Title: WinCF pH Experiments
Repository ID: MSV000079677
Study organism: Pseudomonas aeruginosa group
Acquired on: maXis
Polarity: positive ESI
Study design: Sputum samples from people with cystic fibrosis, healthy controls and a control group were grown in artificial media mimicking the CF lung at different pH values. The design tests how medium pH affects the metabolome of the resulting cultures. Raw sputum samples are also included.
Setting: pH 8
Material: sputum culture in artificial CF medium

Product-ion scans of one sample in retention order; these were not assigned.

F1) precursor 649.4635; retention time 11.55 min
**ABUNDANT (>40%)** 647.4481; 649.4644
**LESS ABUNDANT (10-40%)** 264.2666; 213.0735; 587.4416; 589.4407; 265.2739; 646.6188; 305.1656; 494.5539; 282.2775; 211.0607; 242.2898; 341.1964; 535.3240; 268.3202; 165.0497; 266.2857; 320.2568
**LOW ABUNDANCE (<10%)** 262.2496; 647.5619; 427.4732; 361.1885; 144.0748; 391.3389; 587.5356; 154.1570; 477.3146; 228.1093; 136.1205; 270.2775; 109.1026; 475.3224; 300.2834; 311.0764; 489.3029

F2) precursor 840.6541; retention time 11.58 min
**ABUNDANT (>40%)** 184.0733; 297.0992; 279.0877; 409.2204
**LESS ABUNDANT (10-40%)** 251.0862; 522.5972; 644.6308; 189.0914; 654.6135; 346.1727; 264.2643; 782.5786; 298.1035; 364.1808; 337.1731; 186.0775; 577.5148; 123.1202; 321.1042; 336.1471; 351.1140; 98.9855; 780.6091; 261.0760; 496.5587; 632.6440; 79.0514; 646.6635; 778.6247; 205.7883; 252.2565; 312.2642; 838.6935; 241.0724; 479.3812; 737.2272

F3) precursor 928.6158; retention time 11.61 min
**ABUNDANT (>40%)** 928.6138; 184.0713; 522.5924
**LESS ABUNDANT (10-40%)** 925.7292; 453.2509; 416.2990; 390.1884; 926.7239; 494.5638; 649.6266; 323.1110; 391.2845; 58.0904; 373.1871; 558.4793; 419.3913; 264.2675; 450.2114; 763.7311; 868.5953; 137.1292; 231.1551; 336.1747; 409.2114; 451.2236; 101.0692; 166.1243; 393.2189; 630.6299; 686.6049; 96.9218; 482.5284; 508.3359; 373.2674; 476.8694; 406.0368

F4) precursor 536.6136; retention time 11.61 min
**ABUNDANT (>40%)** 536.6137
**LESS ABUNDANT (10-40%)** 282.3153; 254.2854; 264.2694; 492.5204; 534.5593; 268.2999; 494.5355; 379.3098; 282.2796
**LOW ABUNDANCE (<10%)** 150.0217; 283.2823; 285.2950; 286.3066; 95.0851; 492.5564; 130.1551; 197.1187; 258.2805; 280.2609; 501.4617; 283.3208; 242.2779; 113.1280; 189.1244; 279.2335; 281.2668; 300.2254; 343.3042; 149.0979; 439.4343; 258.1393; 495.5480; 299.3099; 491.5400; 125.0891

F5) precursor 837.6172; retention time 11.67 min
**ABUNDANT (>40%)** 184.0715; 364.1713; 297.0966
**LESS ABUNDANT (10-40%)** 346.1606; 279.0849; 298.0964; 328.1558; 577.5179; 264.2741; 522.5948; 660.6408; 318.1679; 249.1127; 305.1520; 834.6049; 654.5992; 365.1799; 837.6099; 835.5803; 278.9298; 207.1012; 366.1787; 403.2994; 834.6946; 86.0907
**LOW ABUNDANCE (<10%)** 296.1196; 779.7358; 322.0083; 417.2911; 660.5233; 295.1263; 347.1656; 424.1982; 199.9521; 235.0538; 780.6238

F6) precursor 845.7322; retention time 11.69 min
**ABUNDANT (>40%)** 842.6985; 845.7336; 184.0996; 843.6991
**LESS ABUNDANT (10-40%)** 264.3031; 124.1043; 842.9647; 297.1378; 279.1228; 843.9646; 522.6698; 644.7258; 523.6660; 645.7326; 782.6709; 410.2876; 266.3077; 825.8211; 253.1298; 783.6855
**LOW ABUNDANCE (<10%)** 575.5836; 185.1009; 300.2017; 278.3226; 346.2178; 280.1243; 619.6284; 310.1730; 632.7213; 573.5659; 239.2644; 589.5829; 309.1749; 283.2372; 393.3443; 252.3048

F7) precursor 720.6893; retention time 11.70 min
**ABUNDANT (>40%)** 184.0985; 577.5999; 718.9192; 579.6022
**LESS ABUNDANT (10-40%)** 308.1867; 522.6785; 578.6082; 308.3446; 580.6052; 89.0728; 509.6549; 308.2469; 121.1166; 137.1556; 115.1241; 187.1878; 196.1402; 607.4742; 321.3426; 480.5770; 496.6014; 348.3513; 349.3278; 677.8228; 682.6863; 719.0153; 125.0979; 155.2003; 170.0761; 309.1957; 324.1891; 677.7038; 290.1781; 306.8836; 244.2036; 311.3681

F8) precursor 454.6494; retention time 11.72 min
**ABUNDANT (>40%)** 173.1479; 258.2855; 123.1611; 247.2419; 121.1242; 137.1815; 261.2752; 126.1132; 172.1891; 181.1576; 133.1412; 166.1497; 266.0143; 165.1429; 331.3741; 191.2051; 452.5376; 146.1443; 395.2743; 407.4022
**LESS ABUNDANT (10-40%)** 363.3818

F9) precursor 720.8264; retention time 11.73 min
**ABUNDANT (>40%)** 184.1335
**LESS ABUNDANT (10-40%)** 578.7128; 577.7116; 605.7454; 308.2514; 719.0559; 661.8192; 483.6811; 720.8268; 494.7336; 117.0626; 127.9777; 313.3773; 639.7520; 495.7404; 661.6716
**LOW ABUNDANCE (<10%)** 501.6588; 132.1177; 273.7813; 623.7562; 233.2495; 262.2434; 460.5580; 579.6519; 230.2139; 579.7200; 699.8044; 84.0911; 86.1197; 173.2107; 185.1358; 354.4102; 522.7664; 718.0299; 143.1530; 497.5128

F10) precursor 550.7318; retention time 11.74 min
**ABUNDANT (>40%)** 550.7334
**LOW ABUNDANCE (<10%)** 548.7246; 109.1233; 520.6830; 135.1454; 506.6758; 548.6118; 144.1213; 265.1857; 492.6518; 533.6627; 264.3221; 111.0612; 411.2816; 393.3901; 226.0704; 488.5517; 173.1075; 493.4149; 139.1059; 242.1409; 547.4985; 145.0895; 285.3484; 366.3983; 205.1319; 475.7789; 506.4208; 417.4882; 508.6691; 137.1619; 253.1116; 143.1349; 530.6752; 535.6558

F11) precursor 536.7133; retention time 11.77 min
**ABUNDANT (>40%)** 536.7133; 264.3207; 282.3294
**LESS ABUNDANT (10-40%)** 534.6526; 86.1206; 252.3197; 381.3230; 115.0988; 282.1050; 506.6722; 265.3214; 96.0961; 299.1198; 101.0888; 262.3029; 357.2728; 255.1585; 427.4058; 331.3371; 534.6916; 149.0771; 281.3459; 407.2872; 519.6221; 170.1874; 175.1429; 110.1139; 142.1232; 266.3196; 457.5228; 496.6608; 189.1488; 495.4875

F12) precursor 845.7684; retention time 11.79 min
**ABUNDANT (>40%)** 842.7291; 843.7385; 845.7686; 184.1078
**LESS ABUNDANT (10-40%)** 264.3177; 843.0040; 297.1519; 662.7698; 185.1094; 782.7031; 644.7540; 522.6956; 207.1611; 280.1454; 549.5946; 663.7689; 279.1373
**LOW ABUNDANCE (<10%)** 346.2259; 494.6691; 786.7645; 52.9601; 282.3350; 298.1601; 670.5887; 495.6794; 381.4633; 398.4798; 120.1022; 633.7595; 789.7724; 783.7097; 784.7994; 524.7318; 776.8998; 632.7396; 132.1317

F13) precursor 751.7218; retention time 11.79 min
**ABUNDANT (>40%)** 320.2076; 747.6389; 748.6522
**LESS ABUNDANT (10-40%)** 184.1028; 749.6522; 274.1952; 256.1791; 321.2078; 338.2220; 523.6961; 225.1118; 748.9830; 251.1385; 688.6379; 522.6988; 687.6107; 747.9829; 303.1980; 292.2260; 111.0848; 606.6707; 109.0927; 152.1387; 135.1386; 86.1089; 237.1911; 248.2852; 288.3511; 607.6763; 246.2002; 292.1750; 608.6799
**LOW ABUNDANCE (<10%)** 264.3211; 749.7222; 111.1091; 118.1471

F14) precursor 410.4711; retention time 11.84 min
**ABUNDANT (>40%)** 410.4714
**LESS ABUNDANT (10-40%)** 280.2979; 312.3257; 289.1789; 115.0792
**LOW ABUNDANCE (<10%)** 186.2319; 85.0979; 117.0968; 254.2887; 371.1612; 98.0974; 213.1153; 218.0948; 158.1538; 298.3059; 334.2808; 132.0988; 408.3263; 228.2323; 137.1265; 210.1944; 368.3975; 284.2914; 125.0777; 145.0978; 187.2261; 328.2424; 214.2515; 189.1158; 259.2002; 282.2973; 125.9329; 281.2996; 134.0595; 184.0707; 243.2406

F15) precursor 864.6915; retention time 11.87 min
**ABUNDANT (>40%)** 864.6895; 522.5920
**LESS ABUNDANT (10-40%)** 132.1033; 605.5550; 184.0750; 307.0815; 118.0853; 297.0942; 523.6013; 603.5275; 661.4659; 336.1454; 346.1683; 862.6682; 279.0891; 347.1655; 482.5268; 128.1513; 862.5853; 860.8509; 373.2059; 321.1632; 388.2529; 183.2064; 435.2687; 124.0972; 246.1454; 524.6440; 861.8693; 153.0953; 810.5999; 284.0000; 367.1363; 381.1509; 320.1543; 355.1989

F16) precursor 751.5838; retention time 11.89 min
**ABUNDANT (>40%)** 320.1497
**LESS ABUNDANT (10-40%)** 450.2863; 184.0736; 338.1626; 302.1392; 749.5343; 748.5303; 292.1526
**LOW ABUNDANCE (<10%)** 522.6081; 275.1440; 339.1598; 606.5594; 321.1540; 747.8384; 207.0652; 494.5634; 256.1324; 523.6114; 289.2473; 696.5144; 748.8611; 562.4123; 748.7697; 182.0835; 228.1361; 644.4335; 569.4504; 607.5458; 253.0700; 321.2009; 185.0786; 522.5908; 577.5192; 211.0517; 399.1448; 110.0745

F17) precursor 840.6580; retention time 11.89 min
**ABUNDANT (>40%)** 184.0719; 644.6317; 297.0970; 264.2693; 279.0870
**LESS ABUNDANT (10-40%)** 662.6479; 645.6390; 409.2214; 252.2673; 781.5878; 410.2245; 346.1667; 824.7007; 646.6495; 838.6678; 837.6667; 663.6484; 786.6035; 328.1568; 761.6160; 298.0973; 280.0898; 336.1443; 337.1461; 836.6613; 632.6428; 840.6590; 297.9359; 87.0456; 617.5533; 476.3025; 515.4331; 661.6387; 783.5994; 466.7402; 523.6021

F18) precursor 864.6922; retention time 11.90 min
**ABUNDANT (>40%)** 864.6893
**LESS ABUNDANT (10-40%)** 130.1613; 808.5825; 862.6747; 523.5997; 861.5839; 320.1494; 660.5936; 862.5822; 86.0986; 305.1433; 603.5304; 336.1414; 494.5196; 593.5039; 216.9168; 124.0929; 334.1363; 589.5189; 127.1474; 482.5426; 329.1731; 576.5403; 577.5383; 681.6586; 89.0639; 184.0710; 293.2126; 323.1526; 658.5719; 264.2628; 325.0867; 335.1559; 560.3240; 821.6479; 134.0875

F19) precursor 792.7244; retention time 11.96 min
**ABUNDANT (>40%)** 184.0993
**LESS ABUNDANT (10-40%)** 185.1038; 186.1052; 789.7285
**LOW ABUNDANCE (<10%)** 522.6689; 653.6448; 788.7281; 605.6411; 86.1069; 523.6745; 790.7313; 525.4525; 790.6475; 792.7311; 137.1568; 124.1061; 67.9589; 405.2099; 493.5605; 180.8534; 247.2422; 684.8392; 330.3247; 649.6204; 155.0866; 606.6043; 373.3860; 264.3004; 354.2799; 756.6924; 125.0148; 385.3972; 304.7008; 411.4445; 307.2602; 675.7257

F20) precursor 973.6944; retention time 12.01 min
**ABUNDANT (>40%)** 973.7009; 522.6011
**LESS ABUNDANT (10-40%)** 523.5855; 577.5182; 494.5505; 593.3563; 359.1620; 808.5764; 810.6408; 118.0885; 351.1118; 809.5915; 288.1052; 595.4694; 285.2174; 352.1180; 148.0799; 275.1557; 467.1302; 632.6389; 402.1482; 264.2687; 810.5899; 552.9818; 152.0835; 333.1009; 376.3033; 616.5795; 760.5692; 464.3546; 524.6046; 971.6529; 234.1718; 370.3921; 443.1670; 481.4856

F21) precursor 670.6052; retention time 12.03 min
**ABUNDANT (>40%)** 670.6016
**LESS ABUNDANT (10-40%)** 239.1335; 558.4612; 446.3179; 263.2206; 667.5281
**LOW ABUNDANCE (<10%)** 273.2320; 174.2142; 559.4592; 668.7434; 267.0533; 667.8192; 177.1152; 300.3427; 337.2857; 193.1509; 222.1199; 274.2319; 253.1208; 98.0473; 295.2004; 521.1132; 154.1458; 666.8332; 283.3120; 371.3439; 446.4247; 265.2101; 277.1664; 487.9926; 668.7230; 109.1212; 267.3035; 369.1826; 409.3410; 303.1952

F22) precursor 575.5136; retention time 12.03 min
**ABUNDANT (>40%)** 575.5155
**LESS ABUNDANT (10-40%)** 463.3738; 573.5623; 168.1695; 365.7870; 464.3701; 121.1198; 305.2862; 485.5583; 110.0744; 193.1464; 173.1610; 277.2557; 312.1427; 399.4427; 126.1216; 338.3859; 515.4694; 266.2093; 263.1980; 266.9233; 109.1254; 161.1545; 191.1045; 205.1400; 241.1304; 572.6852; 455.4078; 132.1189; 173.0878; 362.3542; 498.1101; 123.1322; 271.2246; 329.2403; 418.4205

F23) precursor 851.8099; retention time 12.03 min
**ABUNDANT (>40%)** 851.8056
**LESS ABUNDANT (10-40%)** 794.7296; 320.1930; 795.7087; 522.6754; 577.6066; 847.7522; 548.5443; 184.1032; 522.7414; 495.6539; 578.6068; 849.8187; 524.6771; 142.1251; 575.5939; 256.2999; 323.1544; 147.0090; 202.0690; 207.2049; 523.6854; 794.8084; 233.1132; 419.4215; 531.6490; 564.5552; 848.7681; 207.1620; 704.4974; 112.1006; 493.3784; 671.7809; 177.0385; 203.1606; 576.2875

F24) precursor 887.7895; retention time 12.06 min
**ABUNDANT (>40%)** 887.7867
**LESS ABUNDANT (10-40%)** 591.5885; 283.0583; 577.6133; 522.6718; 184.0989; 523.6714; 575.5140; 308.1342; 599.5939; 325.1416; 575.5942; 307.1253; 259.2496; 313.3236; 885.8661; 465.4949; 494.5909; 543.4930; 326.1335; 513.6053; 462.4632; 363.1860; 285.0682; 589.5768; 169.1500; 359.3357; 368.4522; 617.5973; 166.1461; 407.2147; 592.5775; 688.6917; 334.7632; 424.4797; 627.6331

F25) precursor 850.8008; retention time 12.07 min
**ABUNDANT (>40%)** 850.7957; 522.6691; 577.6057
**LESS ABUNDANT (10-40%)** 549.5665; 846.7413; 794.7274; 523.6765; 605.6362; 551.5953; 670.7133; 552.5796; 847.7411; 575.5106; 575.5900; 184.1011; 576.5847; 662.7151; 526.2157; 573.5771; 578.6110; 789.7562; 293.1468; 317.1739; 575.5790; 508.6614; 280.1310; 579.6072; 169.2172; 258.2666; 301.3727; 348.2082; 293.2387; 227.1593; 411.3371; 847.6387; 563.5421

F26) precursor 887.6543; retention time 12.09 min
**ABUNDANT (>40%)** 887.6582; 522.5899; 494.5246; 494.5639; 883.7510
**LESS ABUNDANT (10-40%)** 577.5209; 283.0188; 575.4154; 601.5236; 523.5995; 331.1314; 422.3571; 325.0874; 95.0850; 326.0906; 603.5327; 134.0611; 617.5027; 495.5595; 303.2757; 184.0712; 631.4836; 351.1059; 233.0735; 277.2916; 508.3725; 768.6006; 102.0782; 296.1281; 298.0997; 517.4484; 266.9951; 299.9752; 545.4688; 254.2557; 885.7283

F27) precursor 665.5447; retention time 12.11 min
**ABUNDANT (>40%)** 276.1230; 204.1380; 277.1241
**LESS ABUNDANT (10-40%)** 264.2692; 294.1356; 250.1387; 205.1427; 558.3724; 662.7651; 177.1181; 295.1395; 280.2596; 181.0448; 248.1302; 252.2645; 663.4589; 247.2558
**LOW ABUNDANCE (<10%)** 292.2954; 82.0628; 265.2716; 261.2620; 110.0721; 97.1034; 147.1176; 176.1422; 121.0645; 483.5497; 532.5162; 230.1156; 278.1419; 550.4073; 204.1739; 175.1226; 219.1671; 249.1223; 294.1687

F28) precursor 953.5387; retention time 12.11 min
**ABUNDANT (>40%)** 563.2287; 675.3508; 619.2909; 731.4167; 620.2927; 564.2281; 732.4114
**LESS ABUNDANT (10-40%)** 676.3524; 729.2975; 621.2997; 565.2271; 677.3676; 124.0870; 730.2957; 472.2420; 733.4361; 303.1363; 199.2109; 785.3606; 581.2420; 951.7093; 711.2663; 673.9771; 149.0578; 406.1672; 416.1820; 577.5135; 220.9778; 587.5003; 881.7479; 951.9165; 163.1195; 279.0866; 351.1100; 410.4651; 687.5292

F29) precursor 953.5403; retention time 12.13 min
**ABUNDANT (>40%)** 563.2267; 675.3516; 619.2892
**LESS ABUNDANT (10-40%)** 729.2846; 564.2307; 620.2896; 676.3550; 732.4113; 731.4175; 730.3024; 527.2942
**LOW ABUNDANCE (<10%)** 565.2419; 267.1176; 351.0992; 428.2041; 509.2216; 107.0523; 471.2260; 415.1918; 205.1166; 508.5768; 339.1314; 711.2756; 379.1689; 149.0574; 124.0812; 571.4893; 678.3502; 785.3511; 848.6431; 233.1775; 679.4794; 824.4158; 292.2185; 734.4426; 461.4024

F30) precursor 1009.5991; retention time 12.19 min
**ABUNDANT (>40%)** 563.2241; 675.3552
**LESS ABUNDANT (10-40%)** 729.2908; 730.2874; 564.2286; 785.3599; 621.2917; 415.1713; 731.4238; 732.4218; 619.2936; 620.2907; 527.2999; 676.3568; 731.2853; 711.2849; 454.4909
**LOW ABUNDANCE (<10%)** 787.5305; 575.4266; 775.8538; 244.1393; 473.2353; 675.4675; 677.3614; 431.2316; 494.5778; 729.8739; 768.3362; 593.5030; 621.3633; 898.4655; 219.1754; 380.0973; 183.0356; 420.4474; 843.4164

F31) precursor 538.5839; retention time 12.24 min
**ABUNDANT (>40%)** 536.6107; 494.5249; 264.2636; 254.2857; 282.3115
**LESS ABUNDANT (10-40%)** 282.2719; 535.3304; 480.5172; 495.5263; 535.5645; 493.5435; 95.0840; 284.2947; 492.5456; 256.2697; 482.5303; 181.0600; 251.1530; 267.1645; 536.5302; 291.2335; 283.2959; 508.5416; 493.4563; 99.0780; 281.2928; 332.3417; 365.9203; 175.0146; 272.3130; 536.6848; 141.1591; 454.4947; 107.0830; 312.2980; 121.1031

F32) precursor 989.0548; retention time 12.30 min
**ABUNDANT (>40%)** 480.5132; 508.5453; 494.5277
**LESS ABUNDANT (10-40%)** 481.5164; 482.5285; 511.5604; 509.5510; 495.5449; 496.5353; 510.5473
**LOW ABUNDANCE (<10%)** 125.0864; 130.0957; 364.2574; 161.0667; 101.0708; 810.6984; 291.7023; 523.6105; 101.0568; 124.0827; 494.4115; 125.0686; 497.5370; 513.4382; 508.6077; 915.5885; 103.0529; 573.4968; 364.3144; 102.1288; 562.3030; 640.1313; 853.6740; 986.6963; 175.1228; 691.5648

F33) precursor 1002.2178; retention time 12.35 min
**ABUNDANT (>40%)** 522.6687; 508.6163; 494.6008; 523.6713
**LESS ABUNDANT (10-40%)** 495.6014; 480.5779; 481.5830; 509.6185; 371.1539; 524.6755; 865.8005
**LOW ABUNDANCE (<10%)** 223.0942; 663.7442; 482.5883; 443.2726; 519.2030; 757.6988; 250.3038; 372.1508; 430.1501; 998.9617; 115.0737; 419.9449; 207.8520; 367.1480; 467.2800; 326.1407; 372.2470; 374.1365; 361.0635; 429.1303; 447.0485; 494.6891; 672.5804; 759.6262; 173.1480

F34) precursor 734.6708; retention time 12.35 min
**ABUNDANT (>40%)** 184.0977
**LESS ABUNDANT (10-40%)** 480.5805; 522.6667
**LOW ABUNDANCE (<10%)** 391.3122; 185.1053; 734.6776; 297.1840; 591.6513; 184.1365; 674.6938; 247.2748; 253.2572; 493.4747; 286.3487; 151.1593; 209.1208; 255.2630; 319.3835; 214.1384; 601.5427; 317.2306; 220.1996; 426.4186; 473.7353; 256.1944; 282.3127; 399.9696; 408.4186; 494.5941; 279.1831; 475.4243; 517.6217; 661.5414; 670.7082; 732.9460; 409.3173

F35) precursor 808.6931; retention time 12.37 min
**ABUNDANT (>40%)** 184.0979; 808.6916; 146.9988; 749.6104; 750.6099
**LESS ABUNDANT (10-40%)** 522.6644; 625.6019; 751.6238; 523.6701; 674.6869; 627.6183; 752.6343; 95.0959; 481.5862; 86.1120; 480.5827; 626.6038; 482.5831; 671.6955; 239.2628; 333.9996; 275.1405; 603.6326; 689.7493; 712.7319; 105.9654; 283.3223; 82.1066; 251.2765; 301.1933; 509.6109; 536.6613; 606.6371; 508.6092; 549.5656; 670.6894

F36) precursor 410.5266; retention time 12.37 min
**ABUNDANT (>40%)** 167.1296; 203.1328; 159.1821; 355.2207; 105.0832; 348.2265; 202.1451; 214.1935; 192.1309; 347.3849; 382.3716; 149.0427; 133.0990; 200.2277; 203.1696; 218.2128; 265.1166; 312.3700; 345.2207; 208.0870; 408.4104; 224.2655; 101.0828; 158.1729; 359.3730; 405.2988; 372.3505
**LESS ABUNDANT (10-40%)** 408.4770

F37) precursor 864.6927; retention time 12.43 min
**ABUNDANT (>40%)** 864.6885
**LESS ABUNDANT (10-40%)** 861.5614; 184.0719; 480.5073; 522.5920; 523.5993; 279.0838; 605.5501; 862.5634; 368.1767; 511.5586; 323.1237; 230.0863; 383.2765; 280.0910; 341.1306; 380.1888; 381.1499; 109.0757; 126.0513; 128.1467; 529.5223; 732.4962; 194.0771; 387.3658; 699.6950; 811.7227; 307.0802; 495.3902; 375.3015; 384.2656; 523.6561; 284.9961; 480.4527; 496.5722; 515.9742

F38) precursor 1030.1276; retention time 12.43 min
**ABUNDANT (>40%)** 522.6006; 523.5997
**LESS ABUNDANT (10-40%)** 508.5442; 550.5809; 524.6082; 480.5188; 524.5654; 533.5003; 481.5248
**LOW ABUNDANCE (<10%)** 808.5768; 1027.7457; 278.2211; 381.2672; 437.3030; 381.2400; 552.6232; 516.4619; 548.4695; 140.0919; 723.6246; 363.3371; 494.5542; 537.5807; 548.5920; 509.5469; 520.5824; 549.6028; 521.0302; 946.7384; 319.0168; 423.1977; 427.2641; 529.4812; 646.5718; 201.1805; 470.2419

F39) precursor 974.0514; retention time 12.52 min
**ABUNDANT (>40%)** 494.5623; 480.5123; 495.5632
**LESS ABUNDANT (10-40%)** 481.5171; 522.5961
**LOW ABUNDANCE (<10%)** 496.5354; 496.5676; 466.5338; 445.7769; 523.5999; 971.7295; 449.1913; 881.7423; 118.0874; 315.1555; 277.2496; 217.1121; 508.5441; 631.5450; 606.5742; 490.4064; 633.6148; 840.6940; 282.2752; 233.1442; 490.4943; 675.5939; 131.1157; 494.1375; 494.9268; 499.5521; 590.4774; 116.0728; 465.4465; 481.5718; 525.6080

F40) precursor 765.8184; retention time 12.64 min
**ABUNDANT (>40%)** 184.0731
**LESS ABUNDANT (10-40%)** 508.5476; 480.5108; 763.6047; 164.0078; 481.5188; 522.5990; 623.5013; 605.5552; 185.0734; 467.3691; 725.4955; 762.6726; 184.1196; 762.5908; 265.1778; 624.5096
**LOW ABUNDANCE (<10%)** 761.5782; 488.3058; 129.0755; 480.5718; 217.0776; 724.5608; 502.5793; 494.5854; 551.6367; 285.2499; 509.5577; 145.9974; 186.0805; 378.2379; 603.5444; 253.1555; 470.3713; 109.0757; 229.0008
